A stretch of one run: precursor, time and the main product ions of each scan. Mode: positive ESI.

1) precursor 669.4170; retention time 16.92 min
peak_mz	relative abundance
209.1571	375
253.1617	467
283.2787	539
310.0544	461
311.3389	973
321.1608	509
339.3496	390
379.3116	424
397.1420	727
413.2604	422
479.2808	408
523.3644	600
527.3481	403
539.3733	929
543.6088	1726
544.6278	5820
545.5554	6728
549.4282	1108
563.5600	598
567.6295	543
571.4741	9999
593.3272	640
595.4631	797
609.4958	1057
611.4538	2502
634.4797	364
651.5368	2529
652.4028	884

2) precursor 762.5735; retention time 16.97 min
peak_mz	relative abundance
577.5967	3425
621.5196	9999
704.5713	2309

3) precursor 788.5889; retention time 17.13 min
peak_mz	relative abundance
601.6209	684
602.6644	1001
603.6075	5922
730.6611	9999

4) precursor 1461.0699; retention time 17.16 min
peak_mz	relative abundance
730.6384	9999
731.5742	6933
744.6344	1434
745.6385	1114
913.6669	543
914.7021	527
1402.1190	372

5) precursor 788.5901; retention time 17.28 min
peak_mz	relative abundance
601.5428	739
602.6649	1009
603.5859	9911
729.9709	495
730.6252	9999

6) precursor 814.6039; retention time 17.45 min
peak_mz	relative abundance
627.6447	1327
628.6788	2595
629.6067	9999
755.4879	309
756.6462	503

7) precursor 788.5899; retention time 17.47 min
peak_mz	relative abundance
602.8113	523
603.6606	9999
647.6326	1736
730.6293	8847

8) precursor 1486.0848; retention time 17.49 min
peak_mz	relative abundance
730.5634	9169
744.5848	1318
756.5958	9999
770.6036	1410
913.6357	585
939.6355	546
1427.0294	619

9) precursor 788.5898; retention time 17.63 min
peak_mz	relative abundance
603.5487	8983
647.5270	9999
730.5563	2954

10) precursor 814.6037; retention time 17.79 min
peak_mz	relative abundance
627.6587	1172
628.6589	2337
629.6302	9999
756.6652	1854

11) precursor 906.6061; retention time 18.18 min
peak_mz	relative abundance
269.1899	4346
286.9986	9772
355.1524	6293
378.3244	3193
385.3893	2986
429.1573	8253
430.2268	5463
502.8640	4723
591.5585	4713
629.7379	8159
644.6541	4526
664.4506	3563
689.3881	3630
701.4343	3506
718.4540	3626
776.5781	3606
787.7803	3086
808.6617	2970
822.7786	2963
830.5591	3846
845.6679	3236
846.6091	7499
847.5662	4240
848.7589	7106
871.5916	4550
888.8619	7899
889.7786	9999
898.3434	3763

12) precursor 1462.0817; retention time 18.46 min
peak_mz	relative abundance
704.7104	419
706.5989	8539
720.6301	1111
756.6575	9999
757.6447	522
758.6553	423
770.6722	1468
889.7002	511
939.7201	840
940.7596	582
941.7380	647
1403.2612	421

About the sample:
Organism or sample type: Homo sapiens
Instrument: LTQ Orbitrap Velos
Run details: method: lipidomics LC-MS/MS positive mode, LTQ Orbitrap Velos; treatment: mock infection (no virus); time: 72 h; extract: chloroform/methanol lipid phase (MPLEx); material: hepatocarcinoma cell line cells
Data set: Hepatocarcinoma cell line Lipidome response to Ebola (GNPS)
